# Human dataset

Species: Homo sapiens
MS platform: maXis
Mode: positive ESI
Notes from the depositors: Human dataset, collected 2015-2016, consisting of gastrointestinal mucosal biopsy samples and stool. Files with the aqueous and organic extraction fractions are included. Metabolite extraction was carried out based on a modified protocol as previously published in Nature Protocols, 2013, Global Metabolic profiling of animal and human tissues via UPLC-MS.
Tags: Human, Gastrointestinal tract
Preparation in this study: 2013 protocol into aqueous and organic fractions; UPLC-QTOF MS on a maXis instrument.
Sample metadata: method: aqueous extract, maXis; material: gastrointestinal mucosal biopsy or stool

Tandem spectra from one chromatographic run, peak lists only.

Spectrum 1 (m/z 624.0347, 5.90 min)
BEGIN PEAKS
[477.989, 7];
[540.006, 14];
[558.014, 4];
[622.030, 100]
END PEAKS

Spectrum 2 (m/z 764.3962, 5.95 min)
BEGIN PEAKS
[101.071, 25];
[110.072, 42];
[120.083, 100];
[129.105, 88];
[130.064, 23];
[136.077, 58];
[155.083, 23];
[159.090, 51];
[167.109, 24];
[181.117, 24];
[183.148, 22];
[185.091, 25];
[187.138, 21];
[201.123, 29];
[213.087, 30];
[214.113, 22];
[216.098, 32];
[217.078, 23];
[219.146, 22];
[229.113, 22];
[231.067, 26];
[243.142, 26];
[252.171, 21];
[253.097, 24];
[258.114, 21];
[261.134, 30];
[266.154, 21];
[300.149, 24];
[323.205, 23];
[345.109, 24];
[347.210, 21];
[372.201, 21];
[392.184, 23];
[463.229, 24];
[579.325, 26];
[674.807, 21]
END PEAKS

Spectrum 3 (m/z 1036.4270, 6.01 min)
BEGIN PEAKS
[103.052, 23];
[120.081, 56];
[129.101, 34];
[147.081, 28];
[159.094, 100];
[169.137, 24];
[182.085, 24];
[183.142, 24];
[186.090, 26];
[201.083, 26];
[201.125, 30];
[204.084, 25];
[207.125, 25];
[231.091, 22];
[245.128, 41];
[247.139, 22];
[284.166, 22];
[289.134, 26];
[294.192, 23];
[329.168, 26];
[348.119, 24];
[357.157, 40];
[358.153, 25];
[426.166, 23];
[447.211, 22];
[471.206, 38];
[472.195, 26];
[489.227, 23];
[498.219, 25];
[542.235, 76];
[543.249, 39];
[640.320, 26];
[705.306, 29];
[709.239, 28];
[818.380, 24];
[819.390, 22]
END PEAKS

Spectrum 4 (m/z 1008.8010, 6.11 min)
BEGIN PEAKS
[110.073, 35];
[120.080, 34];
[129.101, 46];
[130.052, 57];
[136.076, 31];
[147.078, 66];
[173.087, 22];
[199.073, 22];
[212.103, 44];
[216.094, 27];
[217.085, 26];
[227.107, 23];
[229.129, 38];
[231.095, 22];
[243.139, 52];
[245.073, 22];
[260.162, 60];
[261.159, 25];
[272.127, 35];
[301.115, 23];
[323.135, 23];
[340.162, 39];
[341.156, 23];
[342.130, 100];
[353.186, 22];
[371.163, 29];
[373.145, 24];
[412.154, 26];
[424.199, 27];
[430.166, 25];
[455.214, 55];
[556.228, 23];
[566.261, 29];
[670.296, 26];
[741.348, 24];
[879.737, 23]
END PEAKS

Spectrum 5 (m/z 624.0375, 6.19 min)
BEGIN PEAKS
[475.992, 4];
[477.990, 6];
[540.005, 14];
[558.015, 6];
[622.029, 100]
END PEAKS

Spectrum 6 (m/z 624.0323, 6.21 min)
BEGIN PEAKS
[393.971, 6];
[475.993, 4];
[477.989, 8];
[540.005, 18];
[558.016, 6];
[622.029, 100]
END PEAKS

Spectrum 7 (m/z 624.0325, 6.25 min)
BEGIN PEAKS
[477.988, 5];
[540.006, 12];
[558.014, 5];
[622.031, 100]
END PEAKS

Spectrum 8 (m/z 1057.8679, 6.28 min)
BEGIN PEAKS
[120.083, 34];
[129.101, 100];
[171.117, 28];
[183.150, 27];
[185.171, 27];
[187.070, 33];
[197.138, 31];
[201.126, 36];
[204.086, 33];
[209.090, 35];
[213.088, 36];
[229.090, 39];
[243.115, 34];
[298.142, 35];
[299.149, 28];
[302.115, 26];
[314.172, 37];
[326.168, 36];
[342.168, 65];
[358.169, 29];
[358.201, 26];
[398.234, 31];
[411.190, 96];
[412.191, 37];
[429.201, 67];
[496.263, 26];
[524.269, 93];
[525.275, 30];
[542.272, 33];
[585.355, 28];
[613.324, 65];
[614.306, 59];
[728.341, 34];
[799.387, 29];
[1015.542, 29];
[1016.006, 27]
END PEAKS

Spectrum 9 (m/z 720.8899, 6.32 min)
BEGIN PEAKS
[110.072, 34];
[120.082, 42];
[129.073, 14];
[129.103, 100];
[132.077, 13];
[136.075, 32];
[141.103, 19];
[155.083, 19];
[159.093, 21];
[166.092, 13];
[167.091, 15];
[169.098, 32];
[183.119, 20];
[187.108, 14];
[199.068, 15];
[201.089, 13];
[203.074, 14];
[204.072, 14];
[214.085, 13];
[216.133, 13];
[226.119, 16];
[227.110, 13];
[233.166, 14];
[240.140, 13];
[245.096, 13];
[251.152, 19];
[254.159, 13];
[255.098, 13];
[270.142, 13];
[298.142, 36];
[310.180, 17];
[374.210, 14];
[445.222, 14];
[494.228, 16];
[646.346, 13];
[669.367, 13]
END PEAKS

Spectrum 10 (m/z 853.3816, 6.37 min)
BEGIN PEAKS
[102.056, 22];
[104.054, 20];
[110.069, 26];
[116.073, 19];
[120.080, 77];
[129.102, 100];
[136.076, 33];
[141.105, 19];
[159.091, 19];
[183.115, 15];
[183.146, 15];
[186.090, 20];
[186.125, 26];
[187.107, 23];
[195.112, 15];
[212.100, 17];
[215.135, 28];
[226.079, 16];
[226.114, 19];
[229.123, 14];
[233.165, 19];
[240.099, 14];
[240.138, 20];
[243.135, 27];
[244.134, 14];
[257.194, 18];
[258.116, 16];
[271.110, 14];
[344.149, 15];
[354.176, 15];
[429.189, 17];
[458.243, 15];
[459.216, 14];
[515.253, 17];
[672.332, 14];
[765.389, 14]
END PEAKS

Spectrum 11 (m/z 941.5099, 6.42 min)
BEGIN PEAKS
[110.069, 23];
[120.082, 50];
[126.055, 16];
[129.101, 100];
[130.099, 17];
[136.076, 29];
[146.065, 39];
[146.088, 17];
[159.093, 22];
[169.060, 16];
[173.090, 17];
[181.093, 17];
[183.075, 20];
[186.082, 18];
[187.068, 16];
[187.146, 17];
[197.128, 21];
[198.126, 21];
[211.142, 17];
[212.101, 18];
[212.132, 20];
[226.122, 22];
[239.155, 20];
[242.148, 21];
[243.142, 25];
[244.098, 21];
[299.174, 16];
[323.174, 24];
[341.172, 16];
[389.140, 18];
[503.789, 28];
[625.313, 19];
[716.416, 18];
[824.441, 19];
[851.455, 17];
[873.457, 17]
END PEAKS

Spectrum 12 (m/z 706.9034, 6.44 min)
BEGIN PEAKS
[110.073, 34];
[112.088, 19];
[115.086, 26];
[120.081, 39];
[129.101, 100];
[130.109, 18];
[133.034, 31];
[136.077, 41];
[141.064, 18];
[150.055, 19];
[157.106, 20];
[185.094, 19];
[187.073, 19];
[187.146, 34];
[201.126, 25];
[202.091, 19];
[205.105, 19];
[209.096, 17];
[215.141, 21];
[223.157, 26];
[225.121, 17];
[227.102, 21];
[228.139, 18];
[239.159, 23];
[240.136, 31];
[241.084, 17];
[249.105, 19];
[259.088, 27];
[268.165, 21];
[281.114, 18];
[283.143, 18];
[286.146, 26];
[332.161, 19];
[343.164, 22];
[570.345, 18];
[634.332, 24]
END PEAKS

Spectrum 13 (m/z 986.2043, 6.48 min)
BEGIN PEAKS
[101.075, 14];
[102.058, 14];
[110.076, 38];
[119.053, 17];
[120.084, 34];
[129.106, 100];
[130.070, 30];
[130.105, 15];
[136.080, 83];
[143.124, 16];
[159.096, 68];
[167.083, 15];
[185.097, 15];
[185.132, 14];
[212.108, 15];
[213.091, 17];
[214.117, 21];
[217.088, 15];
[223.114, 16];
[226.124, 36];
[243.146, 21];
[244.149, 14];
[245.090, 18];
[264.103, 15];
[270.125, 15];
[313.184, 15];
[323.178, 16];
[326.676, 25];
[340.201, 19];
[357.175, 20];
[364.198, 16];
[409.223, 14];
[498.219, 15];
[504.286, 26];
[513.249, 14];
[553.332, 14]
END PEAKS

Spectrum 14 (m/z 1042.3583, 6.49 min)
BEGIN PEAKS
[104.058, 21];
[110.075, 76];
[120.084, 49];
[129.105, 100];
[130.068, 70];
[132.078, 24];
[136.079, 78];
[141.104, 20];
[155.086, 28];
[159.097, 80];
[171.114, 23];
[173.100, 19];
[183.153, 50];
[185.102, 19];
[195.099, 21];
[197.134, 20];
[215.145, 27];
[227.105, 29];
[239.084, 19];
[240.132, 19];
[244.140, 26];
[268.127, 19];
[280.136, 22];
[284.162, 22];
[298.187, 25];
[327.203, 23];
[358.215, 20];
[454.244, 23];
[460.246, 23];
[542.261, 20];
[559.279, 21];
[642.459, 19];
[646.379, 22];
[711.371, 19];
[932.494, 19];
[963.857, 19]
END PEAKS

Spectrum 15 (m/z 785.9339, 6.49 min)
BEGIN PEAKS
[101.074, 14];
[102.058, 19];
[110.075, 45];
[120.084, 14];
[129.106, 100];
[130.070, 12];
[130.111, 16];
[136.080, 51];
[143.120, 11];
[155.089, 13];
[155.120, 9];
[159.097, 33];
[167.089, 15];
[173.135, 11];
[185.134, 9];
[187.145, 10];
[195.119, 14];
[197.138, 9];
[197.168, 11];
[199.112, 11];
[201.127, 17];
[211.148, 12];
[213.092, 11];
[215.144, 12];
[230.120, 10];
[231.107, 14];
[231.128, 10];
[240.140, 15];
[241.087, 10];
[244.133, 13];
[251.110, 9];
[257.196, 10];
[298.175, 9];
[324.152, 11];
[462.216, 9];
[553.322, 11]
END PEAKS

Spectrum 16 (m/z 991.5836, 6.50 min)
BEGIN PEAKS
[110.073, 33];
[111.076, 23];
[113.114, 27];
[120.084, 95];
[126.060, 27];
[129.106, 100];
[132.092, 21];
[136.078, 64];
[141.109, 22];
[157.100, 25];
[159.090, 35];
[201.123, 22];
[209.060, 37];
[211.147, 22];
[212.144, 24];
[213.090, 33];
[215.055, 22];
[215.148, 22];
[226.120, 29];
[227.105, 24];
[231.174, 25];
[240.139, 28];
[243.142, 21];
[251.149, 21];
[263.146, 22];
[313.155, 31];
[330.133, 22];
[369.216, 22];
[388.155, 23];
[531.217, 23];
[568.304, 21];
[621.285, 27];
[631.356, 29];
[652.871, 21];
[680.850, 25];
[866.443, 21]
END PEAKS

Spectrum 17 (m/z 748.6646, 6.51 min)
BEGIN PEAKS
[102.057, 17];
[110.073, 43];
[119.051, 10];
[120.084, 29];
[129.106, 100];
[130.068, 24];
[130.108, 17];
[132.084, 14];
[136.079, 65];
[159.096, 48];
[167.086, 10];
[169.136, 11];
[170.067, 13];
[171.114, 12];
[173.096, 10];
[173.132, 16];
[183.153, 16];
[185.098, 14];
[199.114, 12];
[199.188, 11];
[200.144, 11];
[211.147, 16];
[213.089, 11];
[215.112, 11];
[215.143, 11];
[226.124, 11];
[227.109, 18];
[231.121, 12];
[235.110, 10];
[240.139, 16];
[243.140, 11];
[267.118, 17];
[270.111, 12];
[288.139, 12];
[314.173, 13];
[396.273, 13]
END PEAKS

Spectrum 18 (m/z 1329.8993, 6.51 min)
BEGIN PEAKS
[101.075, 23];
[110.074, 58];
[120.084, 100];
[129.105, 80];
[132.104, 31];
[136.080, 63];
[143.121, 38];
[167.085, 25];
[183.156, 27];
[185.135, 28];
[185.169, 23];
[189.129, 47];
[191.122, 19];
[201.128, 32];
[231.102, 19];
[249.165, 19];
[284.132, 70];
[297.186, 19];
[324.135, 21];
[369.216, 27];
[631.597, 20];
[655.340, 21];
[656.592, 20];
[656.842, 20];
[684.642, 25];
[684.885, 33];
[685.116, 31];
[702.648, 22];
[713.152, 32];
[730.681, 19];
[730.911, 25];
[731.166, 28];
[875.148, 20];
[875.468, 24];
[912.504, 19];
[912.837, 27]
END PEAKS

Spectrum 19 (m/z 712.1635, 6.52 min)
BEGIN PEAKS
[93.050, 14];
[102.057, 18];
[110.075, 51];
[120.083, 41];
[129.106, 100];
[130.069, 23];
[130.112, 21];
[132.082, 15];
[133.069, 15];
[136.079, 57];
[141.106, 17];
[147.111, 17];
[153.109, 15];
[155.084, 18];
[159.095, 52];
[160.097, 15];
[169.104, 14];
[171.080, 18];
[173.135, 30];
[183.154, 17];
[185.095, 18];
[200.145, 15];
[212.101, 15];
[213.092, 18];
[215.139, 17];
[223.112, 21];
[227.111, 15];
[231.126, 25];
[239.145, 14];
[240.137, 15];
[298.142, 14];
[304.145, 14];
[329.191, 17];
[356.156, 19];
[557.319, 14];
[589.334, 15]
END PEAKS

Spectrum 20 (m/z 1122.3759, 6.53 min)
BEGIN PEAKS
[104.058, 21];
[110.075, 28];
[115.090, 21];
[120.084, 100];
[129.106, 81];
[136.078, 67];
[137.082, 38];
[157.143, 22];
[183.155, 22];
[191.119, 32];
[198.127, 21];
[201.129, 28];
[203.104, 25];
[211.144, 36];
[212.110, 23];
[217.089, 27];
[217.142, 21];
[219.119, 22];
[226.159, 34];
[230.120, 23];
[231.103, 34];
[284.132, 33];
[298.184, 23];
[312.162, 24];
[324.694, 30];
[376.173, 29];
[489.269, 21];
[557.290, 21];
[610.344, 22];
[632.328, 27];
[649.622, 21];
[650.121, 24];
[656.619, 26];
[656.854, 26];
[657.336, 21];
[854.478, 24]
END PEAKS

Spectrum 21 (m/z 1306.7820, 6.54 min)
BEGIN PEAKS
[101.069, 21];
[102.052, 23];
[103.053, 26];
[110.071, 27];
[120.080, 100];
[129.101, 88];
[136.075, 65];
[141.100, 17];
[143.117, 16];
[189.123, 33];
[200.103, 16];
[213.159, 15];
[217.136, 15];
[240.094, 23];
[284.121, 68];
[285.122, 15];
[298.171, 15];
[302.211, 15];
[397.206, 17];
[649.577, 21];
[649.838, 22];
[656.586, 19];
[656.828, 33];
[677.852, 19];
[684.857, 28];
[685.106, 17];
[730.639, 16];
[730.883, 25];
[731.120, 27];
[767.649, 15];
[875.443, 14];
[912.459, 17];
[912.799, 22];
[913.137, 21];
[974.164, 15];
[974.525, 18]
END PEAKS

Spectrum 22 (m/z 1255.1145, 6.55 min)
BEGIN PEAKS
[102.053, 17];
[103.053, 21];
[110.069, 32];
[115.089, 18];
[120.080, 100];
[129.101, 79];
[132.101, 26];
[136.075, 61];
[137.079, 22];
[143.115, 29];
[183.144, 19];
[189.122, 56];
[191.115, 17];
[201.117, 31];
[219.110, 25];
[266.159, 22];
[284.120, 62];
[285.117, 22];
[312.154, 17];
[369.208, 20];
[436.887, 19];
[631.815, 19];
[649.836, 21];
[656.340, 17];
[656.583, 20];
[656.836, 17];
[684.596, 31];
[684.851, 24];
[685.099, 18];
[731.131, 21];
[731.389, 18];
[780.727, 19];
[912.466, 26];
[913.148, 20];
[973.854, 28];
[974.186, 24]
END PEAKS

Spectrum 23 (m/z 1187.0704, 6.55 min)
BEGIN PEAKS
[101.069, 20];
[110.071, 31];
[120.080, 94];
[129.101, 87];
[132.100, 29];
[136.075, 100];
[137.078, 23];
[143.115, 24];
[171.110, 24];
[183.112, 20];
[189.121, 45];
[191.117, 38];
[201.123, 28];
[203.103, 22];
[212.139, 22];
[217.131, 27];
[226.152, 22];
[231.100, 30];
[266.157, 20];
[284.120, 66];
[302.204, 27];
[397.203, 27];
[563.277, 22];
[581.283, 19];
[631.819, 21];
[656.096, 19];
[656.343, 26];
[656.579, 30];
[657.083, 20];
[677.599, 22];
[684.853, 36];
[685.100, 25];
[713.609, 21];
[731.135, 21];
[874.768, 20];
[913.130, 20]
END PEAKS

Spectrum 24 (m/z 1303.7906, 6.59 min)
BEGIN PEAKS
[103.056, 29];
[110.076, 41];
[120.084, 89];
[129.107, 100];
[132.107, 24];
[136.079, 67];
[141.106, 21];
[143.121, 25];
[157.143, 21];
[185.098, 39];
[189.132, 42];
[203.107, 24];
[219.118, 21];
[226.126, 39];
[240.107, 22];
[247.117, 22];
[284.131, 71];
[302.217, 20];
[324.137, 24];
[369.219, 21];
[397.214, 29];
[656.347, 24];
[656.609, 23];
[677.877, 20];
[684.884, 35];
[685.125, 23];
[730.904, 28];
[731.165, 29];
[731.400, 21];
[731.670, 23];
[874.818, 22];
[912.853, 29];
[950.523, 21];
[973.880, 24];
[974.233, 23];
[974.540, 27]
END PEAKS

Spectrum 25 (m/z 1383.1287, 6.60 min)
BEGIN PEAKS
[101.073, 26];
[103.057, 28];
[110.074, 44];
[120.084, 73];
[121.087, 21];
[129.107, 68];
[132.106, 26];
[136.079, 69];
[137.082, 21];
[143.120, 20];
[173.099, 21];
[185.095, 26];
[185.134, 32];
[189.129, 36];
[200.108, 27];
[219.116, 27];
[242.158, 20];
[244.102, 20];
[284.132, 100];
[302.210, 28];
[369.220, 22];
[649.851, 25];
[656.841, 30];
[677.889, 23];
[684.862, 23];
[684.896, 29];
[685.146, 24];
[685.386, 25];
[730.919, 33];
[731.141, 27];
[731.178, 23];
[858.456, 30];
[912.845, 33];
[913.160, 22];
[974.204, 28];
[1089.964, 20]
END PEAKS

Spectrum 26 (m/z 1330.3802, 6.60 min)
BEGIN PEAKS
[102.056, 18];
[104.057, 22];
[110.075, 35];
[120.084, 100];
[129.105, 65];
[132.106, 27];
[136.080, 85];
[141.105, 17];
[143.126, 24];
[171.118, 31];
[183.155, 17];
[185.169, 20];
[189.127, 43];
[200.113, 24];
[201.129, 19];
[204.089, 22];
[226.126, 21];
[249.167, 17];
[266.165, 23];
[284.131, 65];
[324.136, 20];
[397.219, 17];
[559.263, 22];
[631.589, 18];
[631.849, 17];
[655.355, 17];
[656.612, 19];
[684.619, 23];
[694.361, 17];
[713.148, 33];
[730.913, 19];
[731.156, 19];
[768.185, 19];
[804.429, 17];
[912.848, 20];
[974.217, 17]
END PEAKS

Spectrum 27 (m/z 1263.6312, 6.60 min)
BEGIN PEAKS
[104.056, 21];
[110.075, 36];
[120.084, 83];
[121.089, 24];
[129.106, 68];
[136.078, 100];
[141.105, 26];
[143.122, 29];
[152.059, 24];
[157.138, 27];
[173.136, 39];
[185.172, 23];
[189.128, 46];
[200.108, 29];
[201.125, 21];
[211.150, 30];
[219.119, 27];
[226.126, 21];
[231.109, 24];
[240.105, 21];
[244.102, 21];
[284.133, 74];
[285.137, 21];
[347.179, 28];
[369.228, 23];
[397.216, 23];
[631.575, 21];
[632.345, 20];
[649.349, 22];
[649.604, 24];
[649.845, 22];
[684.882, 55];
[730.911, 21];
[785.438, 24];
[875.147, 25];
[974.552, 23]
END PEAKS

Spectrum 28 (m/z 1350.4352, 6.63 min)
BEGIN PEAKS
[110.074, 47];
[120.082, 100];
[129.101, 55];
[132.103, 18];
[136.075, 45];
[143.115, 20];
[159.091, 19];
[169.097, 21];
[183.113, 27];
[186.130, 23];
[191.118, 22];
[200.103, 24];
[212.138, 20];
[219.114, 21];
[242.153, 20];
[284.122, 59];
[329.150, 20];
[650.075, 18];
[656.837, 20];
[677.878, 18];
[678.107, 19];
[684.870, 23];
[685.103, 35];
[685.387, 19];
[723.894, 17];
[730.894, 24];
[731.145, 18];
[817.425, 21];
[841.740, 26];
[842.410, 21];
[859.423, 18];
[875.458, 18];
[903.414, 20];
[912.502, 19];
[912.823, 26];
[974.533, 18]
END PEAKS

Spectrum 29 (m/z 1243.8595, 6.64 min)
BEGIN PEAKS
[102.056, 26];
[110.073, 25];
[120.080, 100];
[129.101, 88];
[136.076, 67];
[143.122, 24];
[171.110, 23];
[173.131, 21];
[185.094, 30];
[185.129, 24];
[189.126, 36];
[191.119, 28];
[200.104, 30];
[201.123, 23];
[211.110, 24];
[212.142, 23];
[213.165, 21];
[219.115, 31];
[226.123, 40];
[229.117, 34];
[231.096, 22];
[231.115, 26];
[240.099, 27];
[284.124, 88];
[296.139, 24];
[324.130, 23];
[397.209, 30];
[418.210, 29];
[656.341, 24];
[656.590, 29];
[657.330, 20];
[684.623, 24];
[684.857, 25];
[685.100, 32];
[875.480, 28];
[974.515, 21]
END PEAKS

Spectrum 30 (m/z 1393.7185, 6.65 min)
BEGIN PEAKS
[91.051, 19];
[101.071, 26];
[110.067, 34];
[120.077, 96];
[129.098, 100];
[132.100, 26];
[136.072, 64];
[167.077, 20];
[183.105, 19];
[185.085, 29];
[189.118, 42];
[200.099, 22];
[201.121, 17];
[211.141, 17];
[219.106, 32];
[226.112, 26];
[226.147, 38];
[231.090, 22];
[249.148, 19];
[258.100, 25];
[284.113, 82];
[397.199, 18];
[581.245, 19];
[656.312, 20];
[656.565, 19];
[684.596, 25];
[685.088, 20];
[685.350, 22];
[712.869, 19];
[713.112, 26];
[730.880, 22];
[804.029, 19];
[817.142, 22];
[875.744, 23];
[913.116, 26];
[974.499, 18]
END PEAKS

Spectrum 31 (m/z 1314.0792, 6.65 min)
BEGIN PEAKS
[101.068, 19];
[102.051, 18];
[103.052, 20];
[110.069, 21];
[120.076, 100];
[121.079, 20];
[129.098, 64];
[132.096, 32];
[136.072, 85];
[141.095, 18];
[143.113, 32];
[152.055, 32];
[171.109, 25];
[185.085, 19];
[189.120, 32];
[191.112, 30];
[201.120, 32];
[213.081, 17];
[216.082, 18];
[226.105, 23];
[226.151, 18];
[242.141, 29];
[245.064, 20];
[266.152, 20];
[270.173, 18];
[282.136, 24];
[284.115, 63];
[285.111, 18];
[369.205, 18];
[623.280, 21];
[649.827, 18];
[684.568, 18];
[684.842, 23];
[731.117, 27];
[780.720, 20];
[912.785, 25]
END PEAKS

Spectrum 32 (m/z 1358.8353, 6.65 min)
BEGIN PEAKS
[110.068, 42];
[120.077, 88];
[121.078, 28];
[129.097, 60];
[136.070, 100];
[141.098, 26];
[143.112, 45];
[169.094, 27];
[171.108, 32];
[183.145, 26];
[189.118, 41];
[191.111, 35];
[200.099, 32];
[201.116, 33];
[216.082, 27];
[217.122, 27];
[219.107, 37];
[226.112, 34];
[229.120, 29];
[240.092, 26];
[242.142, 27];
[266.157, 32];
[284.115, 94];
[347.154, 31];
[369.195, 26];
[452.211, 28];
[631.540, 26];
[649.555, 34];
[656.321, 33];
[656.580, 41];
[730.878, 29];
[731.117, 39];
[875.080, 27];
[912.450, 35];
[912.794, 26];
[913.452, 26]
END PEAKS

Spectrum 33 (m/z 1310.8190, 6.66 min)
BEGIN PEAKS
[101.068, 22];
[120.077, 100];
[129.063, 22];
[129.100, 71];
[136.072, 93];
[143.116, 27];
[155.114, 26];
[167.078, 27];
[169.089, 26];
[183.148, 33];
[189.117, 80];
[195.110, 25];
[204.079, 26];
[216.089, 27];
[219.107, 23];
[240.090, 43];
[284.114, 58];
[347.161, 24];
[362.165, 22];
[369.206, 26];
[397.194, 26];
[631.535, 26];
[649.571, 33];
[656.821, 45];
[657.056, 29];
[684.840, 22];
[685.088, 32];
[712.858, 25];
[730.610, 35];
[730.871, 24];
[731.121, 23];
[731.615, 25];
[912.451, 23];
[936.436, 22];
[974.137, 25];
[975.459, 21]
END PEAKS

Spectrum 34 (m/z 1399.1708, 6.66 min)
BEGIN PEAKS
[101.897, 21];
[104.050, 26];
[110.066, 34];
[120.077, 90];
[126.052, 21];
[129.098, 95];
[136.073, 72];
[143.112, 30];
[152.053, 26];
[169.094, 27];
[173.123, 24];
[185.121, 28];
[189.117, 44];
[191.112, 22];
[204.077, 22];
[213.150, 22];
[219.106, 45];
[226.110, 22];
[226.151, 21];
[227.151, 21];
[249.149, 22];
[284.114, 100];
[298.162, 30];
[302.196, 24];
[649.324, 23];
[649.567, 36];
[684.574, 33];
[730.871, 21];
[785.413, 22];
[804.365, 23];
[874.741, 33];
[875.111, 33];
[912.773, 29];
[913.130, 22];
[973.808, 31];
[974.168, 23]
END PEAKS

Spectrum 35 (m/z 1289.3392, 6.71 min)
BEGIN PEAKS
[110.073, 25];
[120.083, 78];
[129.104, 100];
[136.078, 92];
[143.120, 23];
[152.061, 20];
[157.135, 24];
[168.064, 19];
[183.113, 27];
[185.126, 21];
[189.124, 27];
[191.122, 20];
[204.082, 22];
[211.147, 21];
[226.116, 23];
[226.158, 20];
[231.115, 20];
[240.105, 22];
[244.096, 19];
[249.165, 19];
[277.173, 22];
[284.126, 56];
[397.214, 28];
[563.275, 22];
[631.595, 34];
[649.839, 21];
[656.609, 21];
[657.360, 19];
[684.635, 27];
[684.860, 19];
[685.116, 19];
[712.887, 25];
[730.929, 24];
[804.099, 23];
[875.447, 40];
[912.838, 30]
END PEAKS

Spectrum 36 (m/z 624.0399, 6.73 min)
BEGIN PEAKS
[455.990, 4];
[475.995, 5];
[477.993, 7];
[540.010, 15];
[558.021, 6];
[622.034, 100]
END PEAKS

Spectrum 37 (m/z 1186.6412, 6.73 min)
BEGIN PEAKS
[110.072, 33];
[120.082, 100];
[129.103, 51];
[136.077, 65];
[141.104, 19];
[143.118, 16];
[157.102, 20];
[173.131, 15];
[183.147, 25];
[189.124, 23];
[191.119, 19];
[200.102, 16];
[200.144, 16];
[201.125, 18];
[203.108, 15];
[211.144, 15];
[219.112, 26];
[226.121, 33];
[240.105, 15];
[266.164, 15];
[280.171, 19];
[284.125, 47];
[353.186, 15];
[397.204, 21];
[397.287, 15];
[631.830, 16];
[649.837, 21];
[655.352, 16];
[656.347, 26];
[656.590, 17];
[684.864, 25];
[730.646, 19];
[731.145, 20];
[731.399, 22];
[780.364, 15];
[912.235, 16]
END PEAKS

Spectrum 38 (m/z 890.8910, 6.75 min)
BEGIN PEAKS
[110.077, 100];
[120.086, 76];
[121.090, 17];
[129.108, 81];
[136.083, 27];
[141.108, 23];
[159.096, 16];
[166.069, 29];
[169.105, 42];
[173.136, 17];
[181.111, 21];
[185.101, 27];
[185.174, 59];
[186.131, 15];
[201.099, 16];
[201.132, 25];
[209.112, 31];
[212.112, 45];
[213.168, 46];
[215.147, 17];
[223.164, 21];
[238.131, 28];
[255.160, 15];
[272.176, 20];
[283.152, 16];
[284.143, 16];
[298.153, 38];
[345.181, 16];
[438.221, 15];
[467.209, 17];
[538.255, 16];
[553.330, 20];
[654.388, 23];
[655.399, 19];
[656.394, 19];
[767.477, 20]
END PEAKS

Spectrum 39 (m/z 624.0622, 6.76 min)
BEGIN PEAKS
[393.988, 4];
[478.009, 7];
[540.030, 14];
[558.040, 6];
[622.056, 100]
END PEAKS

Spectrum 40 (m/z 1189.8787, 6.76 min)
BEGIN PEAKS
[101.075, 34];
[102.057, 21];
[104.059, 30];
[110.076, 43];
[120.087, 100];
[121.090, 22];
[129.070, 27];
[129.107, 94];
[132.107, 30];
[136.083, 74];
[141.071, 22];
[143.090, 22];
[143.126, 30];
[183.154, 31];
[187.062, 24];
[189.133, 51];
[191.125, 25];
[201.130, 24];
[203.116, 25];
[217.090, 22];
[226.165, 29];
[231.109, 22];
[240.108, 25];
[284.136, 53];
[285.140, 23];
[369.224, 34];
[632.102, 22];
[656.872, 34];
[677.627, 29];
[684.643, 28];
[694.389, 25];
[712.940, 21];
[730.920, 27];
[731.160, 26];
[874.815, 24];
[913.190, 34]
END PEAKS
